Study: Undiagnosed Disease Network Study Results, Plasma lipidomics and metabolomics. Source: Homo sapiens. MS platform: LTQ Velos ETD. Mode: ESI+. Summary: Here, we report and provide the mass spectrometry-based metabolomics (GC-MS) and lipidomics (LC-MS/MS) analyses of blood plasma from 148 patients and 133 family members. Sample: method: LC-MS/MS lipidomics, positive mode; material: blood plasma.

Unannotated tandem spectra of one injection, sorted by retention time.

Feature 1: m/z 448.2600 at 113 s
{"ms2": {"431.2467": 100, "413.3051": 41, "318.2032": 34, "430.3719": 30, "169.1693": 26, "371.2154": 20, "115.0711": 16, "123.1449": 13, "157.0862": 13, "109.0923": 12, "99.0208": 12, "141.0779": 12, "97.1265": 12, "385.1786": 10, "432.1416": 9, "111.0262": 8, "113.0809": 8, "397.3472": 7, "204.1766": 7, "187.1382": 6, "229.1192": 6, "381.3300": 6, "301.2119": 6, "429.3689": 6, "403.3071": 6, "127.0775": 6, "125.0189": 6, "227.1312": 5}}

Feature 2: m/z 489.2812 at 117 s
{"ms2": {"472.3353": 100, "471.3372": 86, "480.8812": 66, "454.2056": 41, "470.4763": 28, "453.2159": 26, "359.1544": 23, "431.2483": 23, "429.2063": 22, "401.2817": 21, "443.0595": 19, "123.1546": 18, "445.2509": 16, "391.1066": 15, "369.1922": 13, "169.0726": 12, "427.3113": 12, "415.2656": 11, "417.1809": 10, "341.0657": 10, "389.3359": 10, "426.2174": 9, "412.2931": 9, "355.2468": 9, "425.3679": 9, "413.2891": 8, "433.2095": 8, "357.1534": 7}}

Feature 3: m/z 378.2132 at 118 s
{"ms2": {"361.2283": 100, "360.2542": 47, "99.0698": 47, "157.0963": 35, "248.1880": 32, "115.0240": 31, "101.1116": 22, "113.1071": 21, "123.1349": 20, "141.1075": 20, "111.1010": 20, "343.2735": 19, "125.1292": 14, "142.1267": 14, "95.0920": 14, "159.1432": 14, "318.1759": 11, "109.1204": 10, "171.1674": 10, "256.8934": 10, "155.1460": 10, "203.1734": 10, "300.9632": 9, "333.3302": 9, "287.1350": 9, "311.3391": 7, "261.1612": 7, "131.0926": 7}}

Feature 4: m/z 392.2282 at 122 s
{"ms2": {"375.1899": 100, "374.3667": 52, "357.2833": 42, "157.0911": 29, "99.0609": 25, "113.0857": 22, "149.0758": 16, "341.2677": 15, "332.1772": 13, "115.1402": 12, "262.2076": 11, "97.1079": 11, "329.2522": 10, "111.0499": 10, "280.2714": 10, "127.1512": 9, "101.1248": 9, "150.0311": 9, "171.1228": 9, "169.1496": 8, "373.3791": 7, "141.0965": 7, "167.1317": 6, "346.3648": 6, "155.0824": 6, "384.3328": 6, "125.1143": 6, "279.2672": 6}}

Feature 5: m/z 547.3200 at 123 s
{"ms2": {"529.4070": 100, "530.3615": 95, "528.6187": 92, "512.3517": 57, "417.3395": 46, "487.2179": 33, "449.0894": 27, "459.3728": 25, "511.4566": 18, "538.7255": 17, "489.3567": 17, "503.2740": 15, "262.2689": 13, "471.3558": 13, "483.4375": 12, "343.3098": 11, "245.1542": 11, "416.7006": 10, "443.3982": 10, "341.1278": 10, "269.2538": 9, "273.1987": 9, "257.2187": 9, "427.2744": 9, "311.2508": 9, "331.1967": 9, "402.8271": 8, "357.2448": 8}}

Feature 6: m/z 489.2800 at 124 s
{"ms2": {"471.1894": 100, "472.3054": 74, "480.8069": 39, "429.0181": 26, "454.2655": 23, "431.2849": 16, "359.1541": 15, "443.3409": 14, "391.1043": 13, "453.1705": 13, "123.0327": 12, "445.4093": 10, "415.2676": 10, "444.5362": 9, "255.2516": 9, "401.3187": 9, "414.3694": 9, "331.2342": 8, "375.3332": 8, "369.2439": 8, "297.2033": 7, "426.3845": 7, "377.2273": 7, "383.3099": 7, "329.1289": 6, "211.0824": 6, "319.0504": 6, "379.1382": 6}}

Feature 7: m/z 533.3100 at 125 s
{"ms2": {"515.2061": 100, "516.2504": 92, "524.9356": 51, "473.2404": 42, "475.3076": 35, "498.3744": 31, "445.1966": 24, "403.3233": 22, "435.1959": 19, "457.3020": 17, "347.2202": 14, "489.3744": 13, "289.0964": 13, "345.3013": 13, "413.4801": 12, "487.5467": 12, "497.4024": 12, "255.1681": 11, "195.1448": 10, "417.3062": 9, "419.2464": 9, "521.8566": 9, "517.0839": 9, "360.1871": 9, "480.3128": 9, "303.0055": 9, "211.2475": 9, "488.5340": 9}}

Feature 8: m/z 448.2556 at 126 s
{"ms2": {"431.1924": 100, "413.1819": 38, "430.3160": 33, "318.1493": 33, "169.0321": 26, "157.0316": 15, "115.0310": 15, "123.1063": 15, "99.0631": 14, "113.0616": 14, "97.1016": 13, "385.2585": 13, "371.2802": 12, "109.1245": 12, "141.1781": 12, "187.1197": 9, "204.1791": 8, "111.0035": 8, "139.0733": 7, "388.3131": 7, "381.1947": 7, "397.3946": 7, "403.2617": 7, "125.0934": 6, "429.2193": 6, "327.1187": 6, "224.9994": 6, "137.0455": 5}}

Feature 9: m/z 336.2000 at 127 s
{"ms2": {"318.2089": 100, "97.0646": 87, "123.0807": 74, "318.1713": 59, "115.0759": 59, "99.0444": 55, "113.0589": 46, "179.1041": 43, "309.3075": 43, "205.1607": 42, "248.2078": 40, "215.0766": 39, "210.1537": 39, "173.8118": 37, "224.0221": 36, "126.8494": 34, "111.0444": 33}}

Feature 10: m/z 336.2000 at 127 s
{"ms2": {"318.2327": 100, "319.1544": 59, "276.2471": 18, "301.2831": 17, "97.0914": 12, "300.3051": 11, "261.2257": 9, "123.1100": 8, "101.1086": 8, "278.2895": 8, "294.3067": 8, "113.1410": 7, "131.0231": 6, "137.1363": 6, "248.2119": 6, "139.0804": 6, "290.1939": 5, "203.0392": 5, "292.2186": 5, "121.1636": 5, "204.1665": 4, "164.1490": 4, "171.1877": 4, "222.2681": 4, "109.1182": 4, "295.0628": 4, "111.1269": 3, "228.2154": 3}}

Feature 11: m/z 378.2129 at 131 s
{"ms2": {"361.2628": 100, "157.0327": 67, "99.0908": 60, "360.1946": 52, "97.0720": 43, "343.2179": 33, "115.1468": 31, "113.0416": 30, "248.1904": 30, "101.0836": 28, "111.0789": 22, "123.1534": 20, "141.1631": 16, "155.1479": 15, "159.0751": 13, "125.1064": 13, "85.1107": 13, "318.3266": 12, "170.9051": 11, "144.0523": 11, "363.2290": 9, "137.0683": 9, "332.2761": 9, "342.2161": 8, "169.0726": 8, "231.2068": 8, "131.0393": 7, "217.1284": 7}}

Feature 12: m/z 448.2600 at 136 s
{"ms2": {"431.2480": 100, "413.2002": 31, "430.3645": 29, "318.2223": 21, "169.0807": 20, "371.2001": 16, "385.1702": 14, "115.0837": 13, "157.1176": 11, "403.2456": 10, "97.0988": 9, "416.1589": 9, "109.0716": 8, "388.3152": 8, "141.1128": 8, "113.0374": 8, "99.0510": 8, "395.1931": 8, "123.1460": 8, "429.4202": 7, "111.0608": 7, "381.2354": 6, "204.2052": 6, "125.0470": 6, "227.0385": 6, "139.0811": 6, "357.1546": 5, "155.1168": 5}}

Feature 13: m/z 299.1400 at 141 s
{"ms2": {"281.1904": 100, "271.1385": 34, "199.0916": 28, "253.1108": 26, "239.1706": 21, "282.0663": 10, "263.1566": 9, "257.2372": 8, "255.2176": 7, "225.2554": 6, "211.2002": 6, "235.2169": 6, "123.1558": 5, "193.1260": 5, "155.0717": 5, "284.1855": 4, "143.1394": 4, "241.2037": 4, "221.2274": 4, "253.8116": 3, "175.1048": 3, "209.1628": 3, "280.1722": 3, "269.1346": 3, "226.2744": 3, "169.1651": 3, "265.1672": 2, "245.2605": 2}}

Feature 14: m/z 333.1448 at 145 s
{"ms2": {"315.1722": 100, "301.1287": 85, "316.2266": 23, "303.1971": 18, "305.2556": 14, "297.2300": 14, "273.2756": 9, "275.2415": 8, "287.2495": 8, "299.1776": 6, "301.8820": 5, "123.1340": 5, "221.2318": 4, "191.2451": 4, "201.2057": 3, "318.2023": 3, "281.1970": 3, "279.1877": 3, "271.3037": 3, "249.3024": 3, "179.1391": 3, "298.3040": 3, "285.2565": 2, "291.1590": 2, "162.1538": 2, "120.9914": 2, "289.2491": 2, "235.2955": 2}}

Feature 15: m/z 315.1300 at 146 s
{"ms2": {"315.1345": 100, "287.1395": 77, "297.1241": 51, "269.1291": 44, "227.1185": 37, "255.1133": 35, "283.0115": 15, "300.1112": 11, "253.1342": 9, "270.1132": 8, "219.0400": 7, "299.1030": 4, "272.1157": 3, "285.0878": 3, "118.9870": 3, "254.1055": 2, "252.1035": 2, "210.0910": 2, "224.1078": 2, "189.0292": 2, "223.0873": 2}}

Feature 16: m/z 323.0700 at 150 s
{"ms2": {"127.0157": 100, "197.0579": 41, "227.0684": 31, "245.0789": 22, "97.0049": 21, "196.0456": 12, "273.0294": 9, "179.0472": 8, "195.0421": 7, "167.0471": 7, "149.0365": 7, "101.0597": 4, "117.0101": 3, "209.0789": 3, "165.0312": 3, "147.0210": 2}}

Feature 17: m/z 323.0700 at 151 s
{"ms2": {"245.0450": 100, "291.0042": 75, "305.0699": 51, "227.0369": 31, "197.0359": 26, "272.9804": 18, "263.1288": 4, "209.0903": 3, "277.2679": 3, "195.0545": 3, "279.2235": 2, "265.1133": 2, "123.0787": 2}}

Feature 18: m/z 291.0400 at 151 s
{"ms2": {"259.0507": 100, "213.0159": 61, "273.1054": 28, "274.1519": 9, "165.0643": 7, "227.1819": 4, "126.9831": 4, "258.1300": 3, "233.2421": 2, "169.1024": 2, "195.1258": 2}}

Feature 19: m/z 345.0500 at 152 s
{"ms2": {"345.0483": 100, "262.9821": 32, "104.9924": 21, "313.0221": 8, "249.0505": 4, "219.0398": 3, "148.9978": 3, "180.9789": 3, "227.0687": 2, "127.0161": 1, "267.0612": 1}}

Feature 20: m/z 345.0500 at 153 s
{"ms2": {"262.9405": 100, "312.9604": 24, "327.1982": 8, "328.2223": 7, "285.1311": 3, "300.9359": 2}}

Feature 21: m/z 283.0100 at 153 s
{"ms2": {"177.1379": 100, "133.0795": 95, "89.1011": 70, "265.2454": 66, "195.0977": 29, "209.1762": 23, "239.2602": 22, "241.1134": 20, "229.1878": 20, "223.1521": 14, "237.2680": 13, "221.2802": 9, "224.1776": 8, "219.2289": 8, "105.0311": 8, "181.1724": 8, "251.1102": 8, "139.1242": 7, "179.2046": 6, "225.1308": 6, "163.2076": 6, "211.1073": 6, "205.1926": 5, "153.1001": 5, "165.1223": 4, "201.0609": 4, "265.9906": 4, "191.0330": 4}}

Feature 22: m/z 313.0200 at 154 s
{"ms2": {"295.1584": 100, "181.1045": 74, "253.1053": 38, "255.1456": 37, "267.2377": 32, "183.0839": 28, "231.2020": 28, "225.0550": 24, "195.1691": 23, "239.1645": 22, "123.0833": 19, "209.0937": 18, "137.1763": 17, "235.1524": 15, "294.2451": 14, "197.1238": 13, "281.1453": 13, "213.1826": 11, "125.0782": 11, "171.1073": 11, "237.1028": 10, "277.2590": 10, "185.1912": 10, "271.2614": 10, "285.2440": 9, "149.0415": 8, "153.1036": 8, "269.1503": 8}}

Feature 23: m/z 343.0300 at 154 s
{"ms2": {"261.1193": 100, "243.1625": 92, "255.1159": 92, "325.2764": 56, "283.0337": 41, "301.1731": 35, "210.9299": 31, "213.1679": 23, "298.9111": 22, "123.1208": 19, "137.1033": 16, "183.1328": 15, "269.0658": 15, "199.1633": 12, "225.1909": 12, "197.2031": 11, "326.1711": 10, "209.1401": 10, "181.1626": 10, "324.6646": 10, "297.2597": 9, "239.1084": 9, "307.1638": 8, "125.0035": 8, "153.1721": 8, "195.1527": 7, "311.2877": 7, "253.1719": 7}}

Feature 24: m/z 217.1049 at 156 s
{"ms2": {"173.1468": 100, "199.1790": 66, "175.0355": 36, "175.9180": 35, "155.1674": 29, "158.1552": 29, "129.1396": 13, "159.0896": 12, "182.1808": 9, "157.0088": 8, "105.1050": 4, "111.1177": 4, "145.0194": 3, "161.1888": 3, "185.0324": 3, "137.0916": 3}}

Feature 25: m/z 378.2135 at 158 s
{"ms2": {"346.0855": 100, "97.0647": 54, "99.0441": 48, "302.0959": 47, "346.1747": 23, "111.0799": 22, "115.0752": 21, "180.9265": 15, "101.0049": 14, "181.0326": 14, "183.0568": 14}}

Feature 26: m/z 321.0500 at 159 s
{"ms2": {"277.1263": 100, "195.0516": 46, "303.1889": 23, "233.1231": 12, "261.1936": 10, "191.0941": 5, "279.1162": 5, "275.2702": 4, "165.0848": 4, "277.7518": 4, "263.0900": 3, "239.0084": 3, "207.1367": 3, "285.2385": 3, "259.2730": 3, "304.1559": 2, "289.0892": 2}}

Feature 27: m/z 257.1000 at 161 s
{"ms2": {"239.1556": 100, "175.1477": 38, "225.1659": 26, "211.2326": 25, "169.1375": 20, "159.1024": 18, "213.0385": 14, "197.1993": 11, "215.2653": 11, "183.1915": 11, "155.1140": 10, "224.1884": 9, "229.0992": 9, "127.1422": 8, "137.1732": 8, "166.9449": 7, "240.1759": 7, "238.2561": 7, "199.1977": 7, "201.2524": 7, "221.1565": 7, "129.0933": 6, "227.1334": 5, "182.1398": 4, "143.1582": 4, "151.1650": 4, "243.1324": 4, "198.1176": 4}}

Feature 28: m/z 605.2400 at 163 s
{"ms2": {"561.2775": 100, "309.1346": 86, "321.1075": 46, "277.1106": 17, "263.1047": 15, "587.4236": 12, "275.0985": 12, "307.1364": 8, "319.1224": 7, "292.1227": 7, "586.5751": 7, "545.1860": 6, "291.1681": 6, "475.2505": 6, "517.3440": 6, "560.3072": 5, "336.1544": 4, "523.0320": 4, "501.2449": 4, "573.2623": 4, "547.3149": 3, "347.1691": 3, "335.2185": 3, "459.2711": 3, "337.1096": 3}}

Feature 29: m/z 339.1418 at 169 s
{"ms2": {"321.1417": 100, "279.0780": 59, "251.0619": 52, "208.9959": 51, "281.1388": 19, "193.0231": 18, "123.0083": 17, "225.0434": 16, "265.1335": 16, "239.1156": 16, "223.0765": 14, "307.1983": 14, "293.1229": 13, "267.1205": 12, "303.1309": 12, "181.1079": 12, "137.0356": 10, "195.1935": 9, "221.1606": 8, "153.1326": 8, "237.2266": 7, "235.1757": 7, "277.1135": 6, "165.1376": 6, "249.1205": 6, "191.1576": 6, "211.1525": 6, "197.1255": 5}}

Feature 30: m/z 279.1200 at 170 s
{"ms2": {"261.1439": 100, "191.2063": 33, "243.1761": 23, "233.1761": 22, "221.1067": 19, "219.1939": 18, "205.1710": 13, "251.1176": 9, "237.1761": 9, "235.2104": 8, "247.0886": 7, "123.1383": 7, "201.1401": 6, "207.0819": 5, "165.2124": 5, "177.2276": 5, "137.1317": 5, "217.0696": 5, "149.1694": 5, "153.0631": 4, "181.1662": 4, "125.0664": 4, "167.1432": 4, "203.2378": 4, "147.1369": 3, "195.0603": 3, "215.2346": 3, "223.2510": 3}}
